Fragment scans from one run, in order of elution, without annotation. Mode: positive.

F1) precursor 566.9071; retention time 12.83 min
565.379 [11]
564.384 [17]
563.430 [9]
563.376 [8]
530.525 [9]
522.568 [6]
510.552 [11]
501.455 [7]
441.293 [7]
395.221 [9]
362.929 [10]
337.231 [8]
301.198 [7]
294.942 [11]
284.297 [10]
282.312 [20]
254.286 [7]
227.952 [8]
226.952 [100]
163.108 [7]
158.965 [37]
125.049 [6]

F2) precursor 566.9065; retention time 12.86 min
565.375 [7]
565.365 [10]
565.311 [11]
564.839 [6]
564.381 [6]
563.384 [6]
563.337 [5]
515.657 [5]
496.818 [6]
492.542 [6]
415.260 [6]
284.293 [5]
283.323 [5]
282.315 [16]
282.108 [5]
261.142 [5]
257.274 [5]
254.284 [12]
226.952 [100]
226.885 [6]
167.046 [5]
158.964 [20]

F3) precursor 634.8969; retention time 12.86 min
633.373 [5]
632.583 [10]
632.476 [6]
499.155 [6]
465.395 [6]
419.278 [6]
395.236 [6]
385.238 [5]
362.926 [16]
344.233 [5]
321.201 [5]
305.165 [6]
275.135 [5]
243.947 [6]
229.079 [6]
228.960 [7]
227.958 [14]
226.952 [100]
221.113 [5]
193.082 [8]
165.138 [6]
158.964 [23]

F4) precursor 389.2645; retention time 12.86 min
387.236 [100]
348.775 [59]
332.188 [44]
331.214 [48]
330.264 [47]
321.248 [58]
321.166 [80]
317.208 [45]
282.329 [45]
279.118 [45]
275.105 [45]
247.160 [58]
221.116 [44]
207.141 [59]
194.087 [51]
191.069 [44]
171.117 [48]
169.087 [55]
161.124 [45]
133.959 [49]
123.043 [45]
119.081 [44]

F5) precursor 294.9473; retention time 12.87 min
293.171 [64]
293.144 [34]
292.250 [24]
251.247 [23]
238.107 [20]
236.140 [19]
235.128 [28]
232.165 [22]
226.952 [67]
221.142 [29]
207.132 [23]
205.157 [26]
203.099 [21]
192.071 [24]
179.107 [27]
179.065 [28]
161.020 [28]
158.962 [100]
158.936 [19]
123.038 [26]
109.100 [25]
90.975 [52]

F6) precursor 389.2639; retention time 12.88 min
387.237 [100]
371.211 [51]
330.250 [53]
329.144 [49]
318.276 [53]
313.187 [54]
293.105 [53]
280.776 [49]
277.140 [94]
271.155 [61]
263.162 [55]
251.121 [67]
249.107 [49]
233.113 [51]
179.108 [53]
177.131 [59]
163.111 [55]
153.052 [58]
127.116 [52]
123.042 [55]
120.080 [51]
109.100 [54]

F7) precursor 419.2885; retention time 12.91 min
417.253 [100]
403.315 [45]
401.308 [67]
401.239 [44]
399.292 [54]
395.119 [47]
371.245 [50]
352.260 [42]
331.293 [62]
327.406 [60]
305.114 [45]
289.149 [42]
235.880 [46]
235.129 [74]
219.058 [47]
217.054 [42]
211.125 [48]
197.119 [48]
153.055 [48]
137.092 [58]
127.040 [51]
111.045 [45]

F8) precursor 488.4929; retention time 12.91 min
488.487 [94]
486.304 [81]
486.260 [76]
454.452 [52]
429.328 [56]
428.242 [49]
427.242 [51]
419.331 [60]
399.192 [48]
396.247 [60]
353.303 [53]
349.196 [52]
329.182 [60]
319.227 [51]
277.188 [58]
263.211 [68]
251.115 [49]
235.131 [98]
233.110 [48]
179.060 [48]
158.965 [72]
123.041 [100]

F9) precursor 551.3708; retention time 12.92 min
549.378 [40]
549.332 [40]
549.288 [40]
548.352 [30]
548.302 [52]
509.552 [36]
508.549 [33]
499.423 [30]
477.331 [31]
472.828 [31]
446.329 [31]
434.754 [31]
408.117 [31]
371.277 [31]
331.141 [33]
283.315 [40]
279.161 [30]
254.287 [100]
230.262 [36]
181.084 [31]
165.166 [32]
143.100 [32]

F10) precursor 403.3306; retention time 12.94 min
401.304 [100]
390.216 [59]
361.263 [56]
349.188 [69]
347.257 [73]
345.283 [59]
345.242 [65]
333.193 [58]
331.209 [97]
294.186 [63]
263.156 [63]
257.118 [54]
231.132 [59]
220.102 [55]
184.072 [67]
177.085 [64]
175.071 [56]
159.089 [56]
135.000 [64]
133.068 [62]
130.009 [59]
103.003 [62]

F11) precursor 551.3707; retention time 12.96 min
549.475 [34]
549.350 [55]
549.270 [28]
548.367 [36]
509.541 [33]
508.541 [31]
507.082 [30]
506.244 [26]
504.275 [28]
481.257 [41]
437.824 [25]
422.342 [31]
337.237 [31]
319.192 [26]
310.328 [29]
282.317 [100]
254.285 [80]
245.145 [29]
226.250 [25]
216.918 [43]
181.086 [26]
100.109 [29]

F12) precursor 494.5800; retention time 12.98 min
492.955 [49]
492.331 [89]
491.316 [73]
436.234 [46]
434.179 [58]
426.207 [47]
393.247 [46]
372.230 [48]
335.179 [53]
305.206 [69]
269.152 [49]
254.285 [48]
226.955 [100]
203.140 [68]
197.076 [47]
183.060 [47]
161.025 [52]
158.963 [80]
153.056 [46]
116.057 [58]
113.069 [47]
109.102 [54]

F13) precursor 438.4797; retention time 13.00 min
436.318 [72]
436.266 [65]
435.343 [52]
435.271 [100]
423.234 [46]
406.221 [51]
387.330 [54]
372.154 [47]
371.162 [45]
349.250 [73]
323.269 [45]
250.109 [44]
232.902 [58]
214.221 [42]
195.092 [44]
187.192 [42]
186.181 [46]
153.054 [50]
137.137 [58]
123.080 [43]
123.039 [55]
92.867 [48]

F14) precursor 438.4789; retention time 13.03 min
436.311 [55]
436.258 [40]
435.307 [29]
421.361 [31]
418.283 [29]
372.168 [31]
371.161 [100]
357.323 [29]
325.180 [28]
305.172 [29]
297.080 [30]
266.287 [33]
235.118 [29]
233.085 [35]
231.093 [31]
226.154 [37]
223.171 [29]
223.091 [30]
181.116 [36]
167.074 [33]
125.022 [31]
122.068 [32]

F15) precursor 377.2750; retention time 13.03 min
375.310 [22]
375.243 [100]
319.174 [18]
318.180 [16]
317.254 [16]
317.222 [18]
289.178 [19]
277.129 [17]
275.168 [21]
263.162 [33]
261.103 [17]
235.136 [18]
222.900 [18]
193.082 [17]
179.137 [16]
153.052 [16]
123.080 [21]
122.093 [17]
120.056 [16]
111.080 [17]
111.042 [20]
97.101 [17]

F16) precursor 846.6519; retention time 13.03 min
846.645 [100]
845.081 [72]
818.078 [51]
710.990 [48]
709.913 [51]
641.836 [69]
579.180 [53]
573.718 [48]
524.612 [53]
522.602 [98]
447.910 [59]
362.926 [49]
352.247 [49]
343.185 [59]
341.156 [48]
340.362 [68]
337.161 [58]
336.156 [49]
296.162 [48]
226.949 [47]
207.029 [57]
182.194 [64]

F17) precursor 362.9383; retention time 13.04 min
361.269 [100]
361.220 [84]
360.258 [20]
360.139 [13]
343.195 [12]
324.233 [11]
320.249 [12]
319.228 [12]
305.238 [18]
303.301 [11]
293.174 [16]
293.131 [14]
275.154 [15]
275.115 [16]
261.231 [12]
226.952 [20]
196.069 [13]
195.106 [12]
193.078 [11]
183.090 [11]
158.963 [82]
137.057 [11]

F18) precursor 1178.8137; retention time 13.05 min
1176.712 [40]
1055.744 [39]
1003.917 [36]
906.830 [67]
851.481 [39]
838.841 [39]
804.845 [38]
772.373 [44]
771.339 [37]
770.841 [100]
702.869 [46]
599.306 [48]
566.888 [35]
522.599 [45]
498.900 [53]
447.283 [40]
435.275 [37]
362.926 [39]
269.133 [38]
242.925 [41]
226.955 [42]
121.090 [35]

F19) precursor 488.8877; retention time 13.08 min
487.323 [60]
487.283 [42]
487.207 [28]
486.362 [31]
486.329 [29]
456.226 [29]
452.272 [34]
417.217 [33]
389.345 [32]
387.162 [30]
366.900 [43]
357.124 [30]
336.949 [30]
311.293 [28]
277.169 [45]
243.949 [38]
226.955 [100]
216.920 [51]
172.996 [34]
158.966 [58]
148.938 [30]
117.095 [28]

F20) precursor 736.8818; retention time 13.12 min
734.470 [20]
733.473 [25]
702.871 [24]
699.979 [36]
684.849 [20]
628.848 [20]
599.384 [21]
598.206 [20]
525.351 [19]
505.390 [24]
465.244 [20]
430.918 [49]
407.220 [19]
380.918 [21]
379.164 [20]
362.926 [56]
294.936 [26]
294.134 [21]
253.074 [29]
234.887 [19]
226.952 [100]
158.970 [30]

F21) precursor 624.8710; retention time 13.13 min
621.419 [61]
611.348 [23]
575.354 [26]
561.159 [23]
547.346 [24]
434.879 [27]
362.918 [57]
289.172 [23]
284.916 [24]
271.896 [22]
270.986 [23]
263.126 [25]
234.921 [27]
233.073 [29]
226.951 [80]
218.922 [36]
216.922 [100]
193.090 [23]
158.963 [32]
111.080 [24]
104.011 [35]
89.059 [23]

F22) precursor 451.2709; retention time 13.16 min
449.403 [27]
449.327 [32]
449.276 [100]
448.298 [59]
448.092 [29]
405.231 [27]
388.323 [27]
377.183 [28]
341.201 [27]
322.837 [30]
315.187 [30]
295.156 [45]
294.169 [27]
249.150 [31]
241.065 [25]
235.129 [30]
226.948 [39]
222.117 [28]
201.087 [26]
178.979 [26]
165.117 [37]
125.095 [27]

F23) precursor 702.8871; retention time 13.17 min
498.893 [5]
430.913 [20]
362.927 [44]
294.938 [10]
227.957 [7]
226.952 [100]
158.964 [17]

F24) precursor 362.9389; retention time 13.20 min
361.220 [10]
318.244 [8]
296.121 [14]
288.962 [12]
275.197 [12]
269.296 [11]
259.164 [12]
256.062 [9]
253.156 [16]
245.161 [10]
226.973 [14]
226.949 [32]
203.052 [14]
163.072 [13]
158.964 [100]
157.104 [8]
135.052 [13]
128.073 [11]
123.109 [12]
121.103 [12]
109.100 [14]
90.976 [28]

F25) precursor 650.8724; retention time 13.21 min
587.241 [27]
579.401 [21]
559.336 [23]
537.302 [24]
451.258 [23]
369.124 [22]
345.967 [26]
321.176 [23]
308.912 [27]
307.182 [22]
301.174 [25]
271.079 [22]
243.928 [22]
242.924 [100]
226.952 [90]
220.935 [25]
217.077 [22]
174.933 [21]
158.964 [63]
147.113 [21]
137.055 [22]
106.953 [23]

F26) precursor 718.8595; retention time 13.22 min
693.381 [17]
685.943 [14]
552.822 [13]
518.354 [13]
446.921 [13]
444.891 [13]
424.788 [15]
416.884 [13]
391.329 [16]
378.905 [14]
368.872 [16]
362.931 [13]
347.205 [17]
331.191 [15]
310.870 [13]
294.934 [20]
288.925 [13]
242.926 [34]
226.950 [100]
207.143 [16]
195.092 [14]
158.963 [29]

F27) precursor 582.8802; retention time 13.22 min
580.335 [27]
579.851 [27]
551.344 [36]
536.643 [31]
527.493 [29]
517.389 [26]
516.340 [26]
515.300 [35]
451.261 [29]
449.260 [29]
414.822 [27]
381.158 [26]
330.040 [36]
288.691 [29]
259.077 [27]
244.913 [28]
242.926 [100]
240.899 [25]
223.933 [34]
192.110 [31]
174.937 [64]
106.948 [33]

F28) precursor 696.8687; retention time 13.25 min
695.120 [33]
524.602 [33]
522.316 [29]
520.199 [30]
514.878 [34]
482.241 [33]
468.882 [40]
461.319 [27]
459.453 [28]
430.876 [35]
399.023 [28]
397.105 [28]
350.886 [47]
309.281 [28]
306.892 [37]
289.926 [33]
288.922 [100]
226.951 [51]
220.933 [40]
163.069 [35]
158.967 [46]
108.084 [31]

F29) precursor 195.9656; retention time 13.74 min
179.976 [10]
178.064 [26]
174.977 [70]
157.965 [33]
156.970 [56]
156.966 [41]
139.950 [24]
138.962 [100]
134.894 [20]
133.106 [19]
120.955 [47]
118.974 [21]
115.022 [21]
114.961 [28]
91.937 [6]

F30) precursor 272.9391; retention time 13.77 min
271.180 [80]
271.128 [77]
264.882 [100]
246.899 [57]
244.927 [88]
234.946 [69]
227.962 [88]
220.938 [69]
218.945 [59]
215.116 [87]
205.012 [66]
203.024 [71]
201.140 [82]
198.933 [59]
191.938 [69]
186.991 [69]
177.088 [67]
172.946 [67]
142.125 [59]
134.940 [64]
121.888 [69]
101.059 [72]

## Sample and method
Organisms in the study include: Acropora, Porites
Instrument: maXis
Material: coral or algae tissue disc
Method: maXis qTOF positive mode
Transect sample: C
Extract: 70% methanol
Setting: Starbuck island
Title: Southern Line Islands Coral Interactions metabolome
